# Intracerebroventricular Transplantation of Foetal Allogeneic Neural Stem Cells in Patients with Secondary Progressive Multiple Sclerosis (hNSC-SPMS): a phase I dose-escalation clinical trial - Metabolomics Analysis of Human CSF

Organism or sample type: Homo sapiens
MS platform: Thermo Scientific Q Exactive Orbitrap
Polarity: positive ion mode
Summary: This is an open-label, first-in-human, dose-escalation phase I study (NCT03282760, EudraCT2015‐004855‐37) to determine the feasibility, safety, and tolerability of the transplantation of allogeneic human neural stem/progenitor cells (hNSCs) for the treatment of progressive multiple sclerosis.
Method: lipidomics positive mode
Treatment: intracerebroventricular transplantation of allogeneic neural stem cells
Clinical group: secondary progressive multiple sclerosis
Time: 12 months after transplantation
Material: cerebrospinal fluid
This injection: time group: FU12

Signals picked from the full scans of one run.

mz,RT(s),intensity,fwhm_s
136.0838,253,1.3e4,30
181.1700,253,1.2e4,16
201.0720,254,2.4e4,69
396.1751,254,1.7e4,35
303.0525,254,1.5e4,17
416.0364,254,1.3e4,14
194.0257,254,1.3e4,8
519.2361,254,1.3e4,29
226.1802,255,4.3e4,100
720.4101,255,3.5e4,86
220.1696,255,1.7e4,65
597.2230,255,1.2e4,7
396.2287,256,7.2e4,87
161.0960,256,3.0e4,83
444.1506,256,1.6e4,48
764.1782,256,1.4e4,22
454.2359,256,1.3e4,33
526.3166,258,2.0e5,86
413.2323,258,3.4e4,85
490.3164,258,3.0e4,102
248.0348,258,2.9e4,69
468.2652,258,2.4e4,76
512.4160,258,1.9e4,82
343.2954,258,1.5e4,21
710.9616,258,1.4e4,13
475.0921,258,1.3e4,8
436.2336,259,1.4e5,81
341.1749,259,7.2e4,85
479.1857,259,3.4e4,52
450.2489,259,2.5e4,76
472.1316,259,2.4e4,48
419.1284,259,1.9e4,21
213.0565,259,1.7e4,23
171.1380,259,1.4e4,10
260.0808,259,1.3e4,18
345.0995,260,4.9e4,40
263.1521,260,2.9e4,39
493.2587,260,2.6e4,77
225.2091,260,2.3e4,60
283.0307,260,1.7e4,10
241.1733,260,1.6e4,44
252.1674,262,4.8e4,87
468.3899,262,2.6e4,36
424.3635,262,1.7e4,61
613.1642,262,1.7e4,27
497.1536,262,1.7e4,39
245.1859,262,1.6e4,12
556.4422,262,1.5e4,36
462.1610,263,6.4e4,52
441.1757,263,3.9e4,46
417.1321,263,3.5e4,42
433.1085,263,2.8e4,39
420.2648,263,2.6e4,78
240.1026,263,1.7e4,35
528.3228,263,1.4e4,66
776.2328,263,1.4e4,14
219.0739,263,1.3e4,16
461.2899,264,1.2e5,85
225.1962,264,5.2e4,89
173.0962,264,4.2e4,83
457.1991,264,1.8e4,68
241.0980,264,1.7e4,14
750.5583,264,1.7e4,26
337.0577,264,1.6e4,7
169.1700,266,2.2e5,93
262.1500,266,1.8e5,47
135.0805,266,1.2e5,89
198.2047,266,9.7e4,93
220.1031,266,6.0e4,61
243.1190,266,3.8e4,48
470.1349,266,2.8e4,55
538.3166,266,2.6e4,81
419.2069,266,2.0e4,60
342.1782,266,2.0e4,66
288.2532,266,1.6e4,57
549.2353,266,1.6e4,31
216.0532,266,1.5e4,8
520.1856,266,1.5e4,8
224.0979,266,1.4e4,22
764.1775,266,1.4e4,12
219.0542,266,1.3e4,16
274.2741,267,6.3e4,106
239.1009,267,3.0e4,46
302.3054,267,2.3e4,76
399.3468,267,1.9e4,76
198.1854,267,1.8e4,79
496.4209,267,1.7e4,65
374.2328,267,1.3e4,18
694.9876,268,2.0e4,27
316.9205,268,1.8e4,12
575.1053,268,1.7e4,27
452.3947,268,1.6e4,31
279.2319,268,1.5e4,22
597.2232,268,1.4e4,8
604.3267,268,1.4e4,14
526.4317,270,2.8e4,130
527.1858,270,1.9e4,48
266.1196,270,1.7e4,40
441.1891,270,1.4e4,8
288.0661,270,1.3e4,7
435.1422,271,1.4e5,55
462.2937,271,4.0e4,79
184.1698,271,3.8e4,94
702.3997,271,3.3e4,77
257.1683,271,2.9e4,130
467.2434,271,2.6e4,68
397.1419,271,2.2e4,86
205.0672,271,2.1e4,42
394.3461,271,1.8e4,78
479.2848,271,1.7e4,26
251.1279,272,6.9e4,99
642.3426,272,6.2e4,81
660.3530,272,5.9e4,81
228.0197,272,4.2e4,83
437.2376,272,3.8e4,65
473.2898,272,2.3e4,77
202.0676,272,1.4e4,9
546.4003,272,1.4e4,14
136.0839,272,1.3e4,13
264.1476,273,3.8e4,46
501.2334,273,3.0e4,43
614.4836,273,1.7e4,57
359.1858,273,1.4e4,18
222.0650,273,1.3e4,17
141.1387,275,9.5e4,90
360.2078,275,5.3e4,94
170.1540,275,3.5e4,103
504.2081,275,3.1e4,55
238.1055,275,2.8e4,47
575.3199,275,2.6e4,73
493.1665,275,2.1e4,72
220.1395,275,1.7e4,29
156.1384,275,1.7e4,55
221.1346,275,1.7e4,12
203.0960,275,1.6e4,12
372.3193,275,1.3e4,9
184.1890,276,6.6e4,93
193.0066,276,2.6e4,31
202.1803,276,1.5e4,8
168.0374,276,1.5e4,7
634.4527,276,1.3e4,13
290.0816,277,7.2e4,68
527.3200,277,7.0e4,85
437.1388,277,6.7e4,52
477.1891,277,6.5e4,63
271.0507,277,4.4e4,73
526.2819,277,2.7e4,74
721.4138,277,2.0e4,69
671.2433,277,1.6e4,17
442.1788,277,1.6e4,13
768.4109,277,1.5e4,60
703.4066,277,1.4e4,8
520.1856,277,1.3e4,10
502.2357,279,2.8e4,91
212.0374,279,2.4e4,35
248.0506,279,2.0e4,56
211.1936,279,1.7e4,49
437.2729,280,2.2e5,86
478.2808,280,5.5e4,82
525.1890,280,4.4e4,57
482.4053,280,3.5e4,141
570.4577,280,2.7e4,36
383.2218,280,2.3e4,78
316.9206,280,1.7e4,5
379.1304,280,1.7e4,25
762.4569,280,1.6e4,21
540.4474,280,1.5e4,14
418.2225,281,1.5e5,94
661.3579,281,2.4e4,72
247.0507,283,1.8e5,73
167.1544,283,7.5e4,171
204.0198,283,3.3e4,73
438.1416,283,2.2e4,48
130.1592,284,1.2e5,104
451.1197,284,5.6e4,43
478.1387,284,4.0e4,38
290.2690,284,3.7e4,116
678.3636,284,3.6e4,87
430.2590,284,3.4e4,94
399.1657,284,1.8e4,38
460.1280,284,1.7e4,40
288.0661,284,1.3e4,7
459.1867,285,1.1e5,44
236.0726,285,7.3e4,33
475.1646,285,6.9e4,29
256.1844,285,5.5e4,10
209.2013,285,4.4e4,147
278.1277,285,4.0e4,34
230.2480,285,3.8e4,63
176.0232,285,2.8e4,42
457.1532,285,2.5e4,39
170.1652,285,2.1e4,86
259.0967,285,2.1e4,36
181.0287,286,2.6e5,6
221.1235,286,2.6e5,39
175.0644,286,1.8e5,5
218.1067,286,1.8e5,8
140.0020,286,1.8e5,5
218.0702,286,1.7e5,33
301.0448,286,1.7e5,5
159.0329,286,1.7e5,5
161.0661,286,1.6e5,6
235.1220,286,1.6e5,7
241.0862,286,1.5e5,6
342.0716,286,1.4e5,5
237.1376,286,1.4e5,7
177.0800,286,1.4e5,5
260.1536,286,1.3e5,5
319.0556,286,1.2e5,5
217.1114,286,1.2e5,5
303.0779,286,1.2e5,5
326.0939,286,1.2e5,5
146.1540,286,1.0e5,49
158.0491,286,9.9e4,6
277.1689,286,9.6e4,7
143.0552,286,9.4e4,6
237.1012,286,8.9e4,10
279.1846,286,8.2e4,7
216.0911,286,8.2e4,5
249.2539,286,7.9e4,7
201.0974,286,6.8e4,5
279.1119,286,6.3e4,5
379.0752,286,6.0e4,5
241.1229,286,5.8e4,7
204.0902,286,5.8e4,47
247.1141,286,5.7e4,9
235.2382,286,5.7e4,7
198.0804,286,5.6e4,5
321.0801,286,5.3e4,5
261.1552,286,5.2e4,8
258.1381,286,5.0e4,5
238.0614,286,4.8e4,5
496.3403,286,4.8e4,5
239.1260,286,4.8e4,38
142.0350,286,4.8e4,10
179.0766,286,4.4e4,8
201.1086,286,4.1e4,7
195.0543,286,3.7e4,7
266.1450,286,3.5e4,8
222.0925,286,2.7e4,34
282.1226,286,2.6e4,31
368.4254,286,1.8e4,6
178.0502,288,2.0e5,5
141.9836,288,1.7e5,7
181.0147,288,1.7e5,7
165.0512,288,1.6e5,6
220.0280,288,1.6e5,5
158.0119,288,1.6e5,6
185.0827,288,1.4e5,6
161.0145,288,1.4e5,7
225.1086,288,1.2e5,6
247.1668,288,1.2e5,12
140.9859,288,1.2e5,6
241.0362,288,1.1e5,5
197.0223,288,1.1e5,5
155.9956,288,9.9e4,5
175.9855,288,9.0e4,7
180.0455,288,8.8e4,5
202.2280,288,8.6e4,7
183.0102,288,8.5e4,7
140.9959,288,8.4e4,7
157.9748,288,8.4e4,7
160.0169,288,8.3e4,6
176.9833,288,6.4e4,6
216.0533,288,6.3e4,5
237.0641,288,6.1e4,6
160.0067,288,6.0e4,5
182.0224,288,5.6e4,7
158.9726,288,5.5e4,6
179.0479,288,5.3e4,8
261.1811,288,4.7e4,7
216.0281,288,4.6e4,5
221.1600,288,4.2e4,5
177.9809,288,4.2e4,5
284.3315,288,3.7e4,5
159.9702,288,3.4e4,5
217.0121,288,3.0e4,10
370.2470,288,1.6e4,7
262.9819,289,7.8e4,8
175.0015,289,6.9e4,5
146.1653,289,4.7e4,7
262.8885,289,3.2e4,5
281.9521,289,2.8e4,7
280.9545,290,5.0e4,7
140.1047,290,3.5e4,8
164.9207,292,6.3e4,9
154.1202,292,3.9e4,8
362.9576,292,3.3e4,7
313.0248,293,1.6e4,5
